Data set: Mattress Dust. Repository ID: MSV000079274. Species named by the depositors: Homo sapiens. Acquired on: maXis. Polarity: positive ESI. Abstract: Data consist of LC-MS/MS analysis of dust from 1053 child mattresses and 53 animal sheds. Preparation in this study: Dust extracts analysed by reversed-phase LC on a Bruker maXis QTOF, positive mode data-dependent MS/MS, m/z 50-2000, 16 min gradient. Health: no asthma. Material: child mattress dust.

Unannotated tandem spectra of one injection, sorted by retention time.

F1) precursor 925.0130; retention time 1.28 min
# Mass, INTENSITY (%)
677.976, 3
789.996, 5
922.010, 100
923.010, 45

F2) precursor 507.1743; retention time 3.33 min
# Mass, INTENSITY (%)
145.017, 15
163.026, 13
181.036, 3
273.065, 100
274.065, 14
275.066, 4
291.075, 52
292.080, 7

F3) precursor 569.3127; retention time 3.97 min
# Mass, INTENSITY (%)
569.310, 100

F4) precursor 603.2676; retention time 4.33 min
# Mass, INTENSITY (%)
209.050, 5
227.059, 31
228.061, 6
245.069, 75
247.071, 5
263.080, 49
415.164, 100
416.165, 33
417.166, 6
433.171, 7

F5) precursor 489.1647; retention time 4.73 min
# Mass, INTENSITY (%)
145.018, 17
163.029, 16
181.037, 6
251.080, 100
252.081, 14
255.054, 10
273.065, 41
274.068, 5
291.076, 18
317.087, 7
361.115, 36
362.120, 5
363.126, 4
489.166, 48

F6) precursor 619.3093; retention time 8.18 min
# Mass, INTENSITY (%)
499.361, 8
617.374, 10
619.310, 100

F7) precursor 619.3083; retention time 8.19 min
# Mass, INTENSITY (%)
499.356, 9
500.358, 4
617.361, 4
619.310, 100

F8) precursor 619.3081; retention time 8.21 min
# Mass, INTENSITY (%)
133.084, 3
499.354, 6
500.364, 3
619.308, 100

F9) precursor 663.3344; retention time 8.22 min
# Mass, INTENSITY (%)
543.388, 4
544.390, 4
663.334, 100

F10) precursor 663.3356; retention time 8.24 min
# Mass, INTENSITY (%)
543.387, 5
663.335, 100

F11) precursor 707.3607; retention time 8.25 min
# Mass, INTENSITY (%)
587.408, 5
607.431, 4
707.360, 100

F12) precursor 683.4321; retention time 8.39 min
# Mass, INTENSITY (%)
683.431, 100

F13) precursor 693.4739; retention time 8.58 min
# Mass, INTENSITY (%)
693.474, 100

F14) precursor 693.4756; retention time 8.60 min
# Mass, INTENSITY (%)
693.473, 100

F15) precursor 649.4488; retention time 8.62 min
# Mass, INTENSITY (%)
649.450, 100

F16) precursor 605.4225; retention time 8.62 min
# Mass, INTENSITY (%)
603.880, 1
605.423, 100

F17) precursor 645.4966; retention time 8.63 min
# Mass, INTENSITY (%)
133.087, 100
169.198, 33
177.111, 49
213.223, 41
221.136, 38
257.248, 79
301.275, 43

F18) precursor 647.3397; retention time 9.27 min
# Mass, INTENSITY (%)
527.393, 13
528.394, 3
647.341, 100

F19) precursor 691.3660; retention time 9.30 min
# Mass, INTENSITY (%)
691.366, 100
691.456, 13

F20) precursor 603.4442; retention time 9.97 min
# Mass, INTENSITY (%)
603.443, 100

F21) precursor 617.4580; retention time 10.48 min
# Mass, INTENSITY (%)
617.459, 100

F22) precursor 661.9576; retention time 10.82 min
# Mass, INTENSITY (%)
133.086, 100
144.076, 28
177.111, 69
188.104, 46
421.238, 28
659.454, 57

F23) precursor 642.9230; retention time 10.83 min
# Mass, INTENSITY (%)
133.089, 6
144.078, 7
421.247, 8
642.923, 100

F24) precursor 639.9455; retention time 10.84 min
# Mass, INTENSITY (%)
133.085, 100
144.076, 36
166.091, 52
177.112, 68
188.103, 32
377.219, 50
419.237, 32
421.248, 38
441.318, 41

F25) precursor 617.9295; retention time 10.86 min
# Mass, INTENSITY (%)
133.085, 88
144.078, 38
166.090, 29
175.096, 31
177.111, 100
210.112, 32
333.192, 29
377.210, 37
421.237, 43
485.347, 28
615.442, 81

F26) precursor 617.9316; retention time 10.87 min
# Mass, INTENSITY (%)
133.087, 68
144.076, 100
166.088, 79
188.103, 42
333.188, 40
421.242, 54
613.322, 50
615.441, 81

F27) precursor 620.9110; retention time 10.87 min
# Mass, INTENSITY (%)
133.087, 6
144.072, 7
377.214, 7
620.910, 100

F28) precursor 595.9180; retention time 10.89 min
# Mass, INTENSITY (%)
133.085, 93
144.073, 100
177.111, 58
188.096, 49
221.141, 38
333.185, 42
421.239, 53

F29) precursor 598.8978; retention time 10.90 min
# Mass, INTENSITY (%)
133.084, 10
144.079, 11
166.086, 12
177.116, 10
598.898, 100

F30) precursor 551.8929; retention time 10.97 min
# Mass, INTENSITY (%)
133.087, 67
144.076, 92
166.089, 100
177.116, 47
221.143, 38

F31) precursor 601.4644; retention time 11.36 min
# Mass, INTENSITY (%)
601.329, 1
601.464, 100

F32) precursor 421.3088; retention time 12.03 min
# Mass, INTENSITY (%)
335.200, 5
350.222, 18
351.222, 6
421.309, 100
